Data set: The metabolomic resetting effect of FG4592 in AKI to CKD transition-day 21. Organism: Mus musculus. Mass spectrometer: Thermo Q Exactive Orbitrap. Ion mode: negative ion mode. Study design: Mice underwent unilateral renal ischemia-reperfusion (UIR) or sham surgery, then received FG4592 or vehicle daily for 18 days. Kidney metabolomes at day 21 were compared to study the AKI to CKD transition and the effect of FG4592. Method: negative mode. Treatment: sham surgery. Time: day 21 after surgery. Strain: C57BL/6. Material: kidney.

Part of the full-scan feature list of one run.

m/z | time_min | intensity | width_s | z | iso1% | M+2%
115.002 | 11.87 | 6.5e4 | 18 | - | - | -
161.035 | 11.87 | 5.9e4 | 23 | - | - | -
308.993 | 11.87 | 4.9e4 | 14 | - | - | -
196.984 | 11.87 | 4.9e4 | 22 | - | - | -
178.025 | 11.87 | 4.2e4 | 17 | - | - | -
147.019 | 11.87 | 3.6e4 | 11 | - | - | -
158.978 | 11.89 | 1.8e5 | 31 | - | - | -
171.831 | 11.89 | 1.7e5 | 25 | - | - | -
161.913 | 11.89 | 1.4e5 | 20 | - | - | -
151.014 | 11.89 | 1.0e5 | 18 | - | - | -
171.065 | 11.89 | 6.6e4 | 54 | - | - | -
173.828 | 11.89 | 4.3e4 | 22 | - | - | -
172.061 | 11.89 | 3.5e4 | 14 | - | - | -
185.093 | 11.89 | 3.2e4 | 12 | - | - | -
492.301 | 11.92 | 4.0e5 | 7 | - | - | -
195.810 | 11.92 | 3.9e5 | 15 | - | - | -
153.868 | 11.92 | 2.4e5 | 18 | - | - | -
199.804 | 11.92 | 2.2e5 | 15 | - | - | -
590.753 | 11.92 | 1.4e5 | 6 | - | - | -
124.003 | 11.92 | 1.3e5 | 25 | - | - | -
143.914 | 11.92 | 9.8e4 | 17 | - | - | -
348.186 | 11.92 | 9.4e4 | 12 | - | - | -
466.210 | 11.92 | 9.1e4 | 17 | - | - | -
316.891 | 11.92 | 8.8e4 | 20 | - | - | -
257.820 | 11.92 | 7.9e4 | 15 | - | - | -
150.000 | 11.92 | 4.7e4 | 12 | - | - | -
162.076 | 11.92 | 4.6e4 | 21 | - | - | -
120.895 | 11.92 | 4.3e4 | 14 | - | - | -
118.015 | 11.92 | 3.2e4 | 12 | - | - | -
612.264 | 11.95 | 3.8e5 | 8 | - | - | -
137.891 | 11.95 | 3.4e5 | 20 | - | - | -
150.888 | 11.95 | 2.3e5 | 18 | - | - | -
152.885 | 11.95 | 8.0e4 | 18 | - | - | -
146.907 | 11.95 | 5.4e4 | 14 | - | - | -
163.014 | 11.95 | 3.6e4 | 8 | - | - | -
201.906 | 11.95 | 3.4e4 | 11 | - | - | -
136.998 | 11.97 | 5.9e5 | 17 | - | - | -
424.218 | 11.97 | 5.8e5 | 6 | 1 | 22 | -
350.201 | 11.97 | 2.9e5 | 4 | - | - | -
294.141 | 11.97 | 1.4e5 | 8 | - | - | -
